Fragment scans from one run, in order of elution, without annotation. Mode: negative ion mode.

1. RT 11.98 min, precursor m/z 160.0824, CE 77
98.0621 : 396; 138.8820 : 311; 143.8747 : 315; 160.0835 : 1000

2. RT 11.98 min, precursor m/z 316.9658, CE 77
139.0014 : 1000; 209.7898 : 83; 222.2092 : 88; 235.7565 : 79; 308.8951 : 88;
316.9663 : 608

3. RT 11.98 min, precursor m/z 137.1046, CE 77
58.0032 : 148; 61.9883 : 125; 73.9601 : 140; 99.9259 : 440; 137.1046 : 1000

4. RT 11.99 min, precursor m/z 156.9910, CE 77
46.0050 : 81; 59.0138 : 1000; 117.0464 : 86

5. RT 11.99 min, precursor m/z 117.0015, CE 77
73.0296 : 1000; 99.0089 : 109

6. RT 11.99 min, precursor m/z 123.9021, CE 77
51.5591 : 109; 56.2363 : 102; 67.4546 : 96; 83.3283 : 89; 123.9024 : 1000

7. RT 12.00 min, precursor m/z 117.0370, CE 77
73.0296 : 1000; 99.0089 : 101

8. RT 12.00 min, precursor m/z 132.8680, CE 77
50.0394 : 99; 115.0049 : 135; 132.8682 : 1000

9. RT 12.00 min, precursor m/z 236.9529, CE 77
92.4708 : 89; 92.8056 : 74; 99.8398 : 85; 99.9261 : 151; 116.9286 : 1000;
131.5629 : 78

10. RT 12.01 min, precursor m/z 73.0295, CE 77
73.0296 : 1000

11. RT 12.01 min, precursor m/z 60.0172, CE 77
60.0173 : 1000

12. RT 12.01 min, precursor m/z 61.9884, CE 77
45.9935 : 70; 61.9885 : 1000

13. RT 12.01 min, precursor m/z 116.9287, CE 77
73.0296 : 1000; 99.0089 : 96

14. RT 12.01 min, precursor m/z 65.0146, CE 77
52.8823 : 41; 65.0146 : 1000

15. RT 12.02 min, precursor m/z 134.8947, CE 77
99.9259 : 112; 134.8949 : 1000

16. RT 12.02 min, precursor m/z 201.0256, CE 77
59.0139 : 1000; 107.9066 : 48; 157.0350 : 66; 193.0948 : 48

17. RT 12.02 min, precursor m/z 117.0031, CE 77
73.0296 : 1000; 99.0089 : 98

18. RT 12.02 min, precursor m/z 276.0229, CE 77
53.9505 : 746; 76.6625 : 749; 80.4677 : 829; 168.9932 : 1000

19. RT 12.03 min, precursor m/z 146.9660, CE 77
45.9935 : 50; 61.9884 : 1000

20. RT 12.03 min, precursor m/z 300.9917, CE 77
54.6526 : 197; 63.7924 : 183; 139.0015 : 1000; 245.0209 : 220; 300.9911 : 813

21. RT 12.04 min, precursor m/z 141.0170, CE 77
59.0139 : 1000

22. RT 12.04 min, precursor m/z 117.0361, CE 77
73.0296 : 1000; 99.0089 : 91

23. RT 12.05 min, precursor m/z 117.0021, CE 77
73.0296 : 1000; 99.0089 : 89

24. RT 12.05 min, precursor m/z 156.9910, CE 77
42.7460 : 66; 44.3380 : 87; 45.3503 : 67; 59.0139 : 1000; 78.5117 : 81;
93.5048 : 65; 110.1331 : 85; 117.4152 : 79

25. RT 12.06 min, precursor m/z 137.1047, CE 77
99.9262 : 372; 137.1047 : 1000

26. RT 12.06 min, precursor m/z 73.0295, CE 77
73.0296 : 1000

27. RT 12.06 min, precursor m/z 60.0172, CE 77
60.0173 : 1000

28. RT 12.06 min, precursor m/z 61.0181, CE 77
61.0181 : 1000

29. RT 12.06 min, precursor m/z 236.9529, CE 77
76.9703 : 52; 99.9260 : 304; 101.0802 : 42; 116.9286 : 1000; 139.0014 : 82

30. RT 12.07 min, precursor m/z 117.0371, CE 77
73.0296 : 1000; 99.0088 : 99

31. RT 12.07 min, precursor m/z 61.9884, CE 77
45.9935 : 65; 61.9885 : 1000

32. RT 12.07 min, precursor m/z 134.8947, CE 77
99.9259 : 152; 100.0884 : 12; 111.0998 : 12; 134.8948 : 1000

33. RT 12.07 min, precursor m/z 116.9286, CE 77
73.0296 : 1000; 99.0089 : 93; 99.9259 : 23; 116.9287 : 78

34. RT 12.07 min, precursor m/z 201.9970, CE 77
55.1548 : 161; 59.0139 : 1000; 67.4535 : 189; 70.2361 : 156; 117.0199 : 442

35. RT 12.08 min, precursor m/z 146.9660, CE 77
45.9936 : 26; 61.9884 : 1000

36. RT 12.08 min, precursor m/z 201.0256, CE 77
59.0139 : 1000; 84.0106 : 32; 90.0851 : 33; 113.8571 : 28; 157.0364 : 80;
170.0265 : 29; 201.0263 : 87

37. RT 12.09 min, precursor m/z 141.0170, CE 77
59.0139 : 1000

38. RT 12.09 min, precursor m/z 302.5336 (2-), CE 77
69.0247 : 150; 70.0087 : 152; 78.9589 : 1000; 96.9695 : 189; 111.0203 : 386;
133.7385 : 162; 139.8695 : 134; 147.2372 : 136; 158.9252 : 242; 169.6047 : 132;
181.7915 : 117; 282.0388 : 160

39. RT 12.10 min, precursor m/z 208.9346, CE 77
57.9458 : 867; 82.1138 : 812; 113.0540 : 799; 184.0818 : 868; 191.2344 : 1000

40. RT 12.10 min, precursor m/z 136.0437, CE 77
71.9959 : 161; 74.0240 : 120; 80.9651 : 125; 91.0507 : 1000; 100.9261 : 201;
119.0175 : 147; 136.0440 : 397

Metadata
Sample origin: Escherichia coli
MS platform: Thermo Orbitrap Exploris 240
Dose: 4x MIC
Material: bacterial cell pellet
Strain: clinical isolate
Time: 0 h
Study: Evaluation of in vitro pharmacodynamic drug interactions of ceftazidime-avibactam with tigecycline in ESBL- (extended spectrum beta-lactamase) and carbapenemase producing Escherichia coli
